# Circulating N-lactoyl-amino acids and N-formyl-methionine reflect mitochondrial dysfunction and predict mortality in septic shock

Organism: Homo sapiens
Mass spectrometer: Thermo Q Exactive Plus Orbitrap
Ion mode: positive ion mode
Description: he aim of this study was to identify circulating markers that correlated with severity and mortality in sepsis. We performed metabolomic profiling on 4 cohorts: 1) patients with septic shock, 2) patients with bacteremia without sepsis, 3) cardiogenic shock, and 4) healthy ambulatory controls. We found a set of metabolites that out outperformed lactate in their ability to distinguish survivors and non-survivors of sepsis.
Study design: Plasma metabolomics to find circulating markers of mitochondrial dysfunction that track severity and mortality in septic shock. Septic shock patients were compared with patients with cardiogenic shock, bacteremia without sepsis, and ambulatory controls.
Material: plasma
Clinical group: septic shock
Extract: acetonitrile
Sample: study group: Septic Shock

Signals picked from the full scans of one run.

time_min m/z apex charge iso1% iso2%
3.05 156.077 1.8e5 - - -
3.05 121.065 1.7e5 - - -
3.05 567.027 1.4e5 3 101 -
3.07 561.228 7.2e5 1 29 -
3.07 267.027 5.4e5 1 15 -
3.07 130.050 4.7e5 - - -
3.07 559.237 4.0e5 - - -
3.07 110.035 3.7e5 - - -
3.07 542.286 3.0e5 1 30 -
3.07 129.066 2.5e5 - - -
3.07 135.055 2.0e5 - - -
3.07 230.079 1.6e5 - - -
3.07 147.076 1.6e5 - - -
3.07 229.118 1.5e5 - - -
3.07 346.259 1.2e5 - - -
3.09 295.105 1.2e6 1 10 8
3.09 315.203 9.2e5 - - -
3.09 535.274 3.2e5 - - -
3.09 549.289 3.2e5 - - -
3.09 83.060 2.3e5 - - -
3.09 243.109 1.6e5 - - -
3.09 83.278 1.4e5 - - -
3.11 110.060 1.2e6 1 7 -
3.11 291.131 5.3e5 1 15 -
3.11 126.066 1.9e5 - - -
3.11 441.124 1.5e5 - - -
3.13 269.150 7.2e5 - - -
3.13 229.071 6.8e5 - - -
3.13 188.071 4.5e5 1 15 -
3.13 183.065 4.4e5 - - -
3.13 175.002 3.6e5 - - -
3.13 139.039 2.5e5 - - -
3.13 415.170 2.2e5 - - -
3.13 439.133 1.8e5 - - -
3.13 240.123 1.6e5 - - -
3.13 305.197 1.5e5 - - -
3.13 157.097 1.3e5 - - -
3.14 396.162 2.0e6 - - -
3.14 257.113 1.9e6 1 15 -
3.14 360.274 1.2e6 1 25 -
3.14 156.065 5.6e5 - - -
3.14 273.034 4.2e5 - - -
3.14 138.055 3.2e5 - - -
3.14 402.285 2.6e5 - - -
3.14 224.029 2.4e5 - - -
3.14 528.316 2.2e5 - - -
3.14 186.076 2.1e5 - - -
3.14 314.115 1.8e5 - - -
3.14 191.107 1.7e5 - - -
3.14 531.107 1.7e5 - - -
3.14 581.703 1.5e5 - - -
3.14 562.093 1.3e5 - - -
3.16 456.310 1.7e6 1 35 -
3.16 250.105 1.2e6 - - -
3.16 384.224 6.8e5 - - -
3.16 274.201 6.5e5 1 13 -
3.16 399.202 4.5e5 - - -
3.16 176.071 3.7e5 - - -
3.16 358.151 3.5e5 - - -
3.16 359.262 2.9e5 - - -
3.16 600.347 2.6e5 - - -
3.16 306.170 2.2e5 - - -
3.16 382.208 2.0e5 - - -
3.16 122.060 1.5e5 - - -
3.16 606.871 1.4e5 - - -
3.18 114.107 1.3e6 - - -
3.18 124.087 3.1e5 - - -
3.18 328.212 1.6e5 - - -
3.20 193.163 2.7e5 - - -
3.20 650.396 1.7e5 - - -
3.22 114.733 8.4e5 - - -
3.22 101.107 3.8e5 - - -
3.24 227.135 2.0e6 - - -
3.24 172.119 1.2e6 - - -
3.24 100.076 9.9e5 - - -
3.24 177.074 3.6e5 - - -
3.26 114.024 1.6e6 - - -
3.26 114.049 1.2e6 - - -
3.26 114.040 5.8e5 - - -
3.26 227.164 5.8e5 - - -
3.26 114.030 5.3e5 - - -
3.26 227.087 4.7e5 - - -
3.26 71.048 2.5e5 - - -
3.26 86.070 2.3e5 - - -
3.26 446.156 1.9e5 - - -
3.28 113.404 1.2e6 - - -
3.28 152.022 1.2e6 - - -
3.28 302.196 1.0e6 - - -
3.28 307.065 8.4e5 - - -
3.28 99.043 6.9e5 - - -
3.28 155.093 3.3e5 - - -
3.28 225.268 3.0e5 - - -
3.28 229.004 2.0e5 - - -
3.30 86.071 8.1e5 - - -
3.30 339.141 7.5e5 - - -
3.30 371.167 5.2e5 - - -
3.30 226.082 3.9e5 - - -
3.30 420.124 3.1e5 - - -
3.30 309.062 3.0e5 - - -
3.30 285.083 2.8e5 - - -
